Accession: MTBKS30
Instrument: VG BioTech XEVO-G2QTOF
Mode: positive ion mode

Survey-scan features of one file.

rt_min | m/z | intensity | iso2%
5.84 | 563.207 | 5.0e2 | -
5.84 | 630.272 | 4.6e2 | -
5.84 | 497.238 | 5.7e2 | -
5.85 | 1022.392 | 1.3e3 | -
5.85 | 1141.364 | 7.4e2 | -
5.85 | 531.213 | 9.9e2 | -
5.85 | 591.154 | 7.3e2 | -
5.85 | 648.283 | 7.9e2 | -
5.85 | 674.233 | 5.8e2 | -
5.85 | 465.201 | 4.2e2 | -
5.85 | 497.229 | 8.9e2 | -
5.85 | 453.342 | 4.7e2 | -
5.86 | 493.184 | 6.2e2 | -
5.86 | 563.198 | 5.7e2 | -
5.86 | 609.100 | 5.3e2 | -
5.86 | 497.241 | 9.6e2 | -
5.86 | 1040.428 | 4.5e2 | -
5.86 | 1022.405 | 7.1e2 | -
5.86 | 612.263 | 5.4e2 | -
5.86 | 1121.339 | 8.6e2 | -
5.86 | 249.184 | 8.1e2 | -
5.86 | 365.323 | 7.6e2 | -
5.86 | 1218.302 | 6.3e2 | -
5.86 | 630.279 | 4.4e2 | -
5.87 | 1217.340 | 1.3e3 | -
5.87 | 651.206 | 8.1e2 | -
5.87 | 1121.384 | 7.4e2 | -
5.87 | 631.396 | 4.9e2 | -
5.87 | 365.317 | 6.7e2 | -
5.87 | 383.329 | 4.7e2 | -
5.87 | 1217.293 | 9.0e2 | -
5.87 | 915.464 | 6.6e2 | -
5.87 | 513.208 | 5.7e2 | -
5.88 | 631.385 | 1.0e3 | -
5.88 | 1140.397 | 9.1e2 | -
5.88 | 1218.321 | 7.8e2 | -
5.88 | 1141.383 | 4.9e2 | -
5.88 | 1217.321 | 1.3e3 | -
5.88 | 497.247 | 4.3e2 | -
5.89 | 612.173 | 1.2e3 | -
5.89 | 513.208 | 5.1e2 | -
5.89 | 539.215 | 5.8e2 | -
5.89 | 747.140 | 5.5e2 | -
5.89 | 591.152 | 4.4e2 | -
5.89 | 643.383 | 7.5e2 | -
5.89 | 909.447 | 4.5e2 | -
5.90 | 459.172 | 7.3e2 | -
5.90 | 1120.375 | 1.1e3 | -
5.90 | 527.193 | 8.5e2 | -
5.90 | 1021.405 | 7.3e2 | -
5.90 | 692.225 | 5.6e2 | -
5.90 | 459.165 | 5.9e2 | -
5.90 | 1298.375 | 4.6e2 | 42
5.91 | 1140.391 | 6.8e2 | -
5.91 | 1140.340 | 4.3e2 | -
5.91 | 485.211 | 1.0e3 | -
5.91 | 747.146 | 4.6e2 | -
5.92 | 660.249 | 7.2e2 | -
5.92 | 1121.372 | 5.2e2 | -
5.92 | 530.208 | 6.9e2 | -
5.92 | 673.214 | 8.2e2 | -
5.92 | 633.291 | 5.2e2 | -
5.92 | 527.190 | 9.6e2 | -
5.92 | 1120.347 | 6.0e2 | -
5.92 | 651.188 | 4.9e2 | -
5.93 | 449.106 | 4.4e2 | -
5.93 | 692.219 | 8.6e2 | -
5.93 | 509.179 | 5.4e2 | -
5.94 | 485.211 | 5.1e2 | -
5.94 | 543.276 | 5.1e2 | -
5.94 | 643.390 | 4.8e2 | -
5.95 | 301.215 | 1.2e3 | -
5.95 | 509.187 | 4.6e2 | -
5.95 | 747.139 | 4.6e2 | -
5.95 | 650.177 | 4.4e2 | -
5.96 | 271.058 | 4.5e2 | -
5.96 | 564.211 | 7.9e2 | -
5.96 | 672.211 | 5.1e2 | -
5.96 | 643.382 | 5.0e2 | -
5.97 | 163.037 | 5.5e2 | -
5.97 | 565.199 | 4.6e2 | -
5.99 | 663.287 | 5.5e2 | -
5.99 | 449.106 | 5.9e2 | -
6.00 | 163.039 | 6.4e2 | -
6.00 | 610.171 | 1.1e3 | -
6.00 | 511.189 | 8.2e2 | -
6.01 | 690.243 | 4.8e2 | -
6.01 | 572.257 | 5.4e2 | -
6.03 | 158.002 | 6.1e2 | -
6.03 | 483.202 | 7.9e2 | -
6.03 | 545.214 | 4.8e2 | -
6.04 | 565.147 | 7.2e2 | -
6.04 | 379.335 | 7.5e2 | -
6.04 | 645.398 | 8.1e2 | -
6.04 | 492.164 | 7.0e2 | -
6.04 | 397.345 | 4.8e2 | -
6.04 | 269.222 | 4.3e2 | -
6.05 | 690.228 | 5.0e2 | -
6.05 | 645.389 | 5.0e2 | -
6.06 | 211.135 | 5.8e2 | -
6.06 | 929.463 | 5.8e2 | -
6.07 | 211.130 | 5.6e2 | -
6.07 | 525.230 | 4.7e2 | -
6.07 | 510.180 | 8.3e2 | -
6.08 | 628.258 | 6.7e2 | -
6.08 | 525.222 | 4.2e2 | -
6.08 | 301.215 | 5.3e2 | -
6.08 | 579.225 | 4.9e2 | -
6.08 | 503.210 | 4.3e2 | -
6.09 | 158.003 | 5.2e2 | -
6.09 | 441.295 | 5.1e2 | -
6.10 | 609.172 | 7.5e2 | -
6.10 | 629.258 | 4.6e2 | -
6.10 | 628.263 | 1.1e3 | -
6.10 | 497.235 | 1.3e3 | -
6.11 | 628.252 | 9.3e2 | -
6.11 | 498.238 | 5.5e2 | -
6.11 | 640.217 | 5.4e2 | -
6.12 | 521.200 | 6.2e2 | -
6.12 | 539.209 | 9.2e2 | -
6.12 | 158.000 | 5.9e2 | -
6.12 | 158.958 | 5.0e2 | -
6.13 | 540.218 | 4.3e2 | -
6.13 | 609.170 | 6.0e2 | -
6.15 | 449.108 | 4.5e2 | -
6.15 | 625.210 | 4.6e2 | -
6.16 | 624.210 | 7.6e2 | -
6.17 | 609.162 | 6.0e2 | -
6.19 | 158.003 | 6.7e2 | -
6.19 | 689.266 | 5.9e2 | -
6.19 | 459.309 | 4.5e2 | -
6.19 | 110.019 | 4.3e2 | -
6.20 | 628.262 | 5.0e2 | -
6.20 | 688.262 | 1.2e3 | -
6.20 | 226.180 | 5.5e2 | -
6.20 | 441.298 | 4.6e2 | -
6.20 | 634.305 | 7.0e2 | -
6.20 | 158.958 | 5.2e2 | -
6.21 | 541.208 | 8.4e2 | -
6.21 | 690.212 | 4.3e2 | -
6.21 | 628.256 | 4.8e2 | -
6.21 | 497.227 | 4.4e2 | -
6.22 | 511.197 | 8.4e2 | -
6.22 | 449.113 | 4.4e2 | -
6.22 | 158.001 | 4.7e2 | -
6.22 | 541.216 | 8.3e2 | -
6.22 | 650.296 | 6.0e2 | -
6.23 | 712.182 | 4.3e2 | -
6.23 | 639.177 | 7.1e2 | -
6.23 | 541.198 | 7.5e2 | -
6.24 | 623.195 | 7.4e2 | -
6.24 | 712.170 | 4.9e2 | -
6.24 | 639.170 | 5.2e2 | -
6.26 | 1347.441 | 1.1e3 | -
6.26 | 691.256 | 1.1e3 | -
6.27 | 1348.470 | 5.8e2 | -
6.27 | 634.305 | 5.0e2 | -
6.27 | 386.091 | 4.8e2 | -
6.28 | 158.961 | 7.8e2 | -
6.28 | 712.190 | 8.5e2 | -
6.32 | 423.289 | 7.5e2 | -
6.32 | 158.962 | 7.7e2 | -
6.33 | 511.186 | 5.9e2 | -
6.33 | 572.251 | 9.9e2 | -
6.33 | 545.222 | 8.4e2 | -
6.34 | 565.147 | 1.1e3 | -
6.34 | 674.230 | 7.4e2 | -
6.36 | 572.245 | 6.6e2 | -
6.36 | 511.191 | 4.5e2 | -
6.37 | 130.009 | 4.6e2 | -
6.37 | 163.040 | 4.2e2 | -
6.37 | 163.038 | 5.4e2 | -
6.37 | 565.154 | 4.3e2 | -
6.38 | 465.234 | 4.7e2 | -
6.40 | 511.198 | 1.2e3 | -
6.40 | 529.205 | 9.4e2 | -
6.41 | 516.258 | 5.1e2 | -
6.42 | 565.211 | 8.3e2 | -
6.42 | 466.239 | 4.2e2 | -
6.42 | 674.248 | 7.4e2 | -
6.42 | 689.307 | 7.0e2 | -
6.42 | 675.223 | 5.1e2 | -
6.43 | 595.258 | 9.4e2 | -
6.43 | 529.214 | 5.5e2 | -
6.43 | 710.247 | 1.1e3 | -
6.43 | 297.631 | 4.7e2 | -
6.44 | 676.228 | 6.7e2 | -
6.44 | 655.289 | 5.2e2 | -
6.44 | 276.625 | 6.3e2 | -
6.44 | 470.204 | 4.6e2 | -
6.44 | 470.199 | 4.8e2 | -
6.44 | 307.170 | 8.6e2 | -
6.45 | 710.240 | 1.0e3 | -
6.45 | 689.313 | 1.1e3 | -
6.45 | 672.301 | 8.8e2 | -
6.45 | 672.279 | 1.2e3 | -
6.45 | 675.226 | 1.1e3 | -
6.46 | 625.249 | 7.0e2 | -
6.46 | 536.243 | 6.8e2 | -
6.46 | 711.240 | 4.6e2 | -
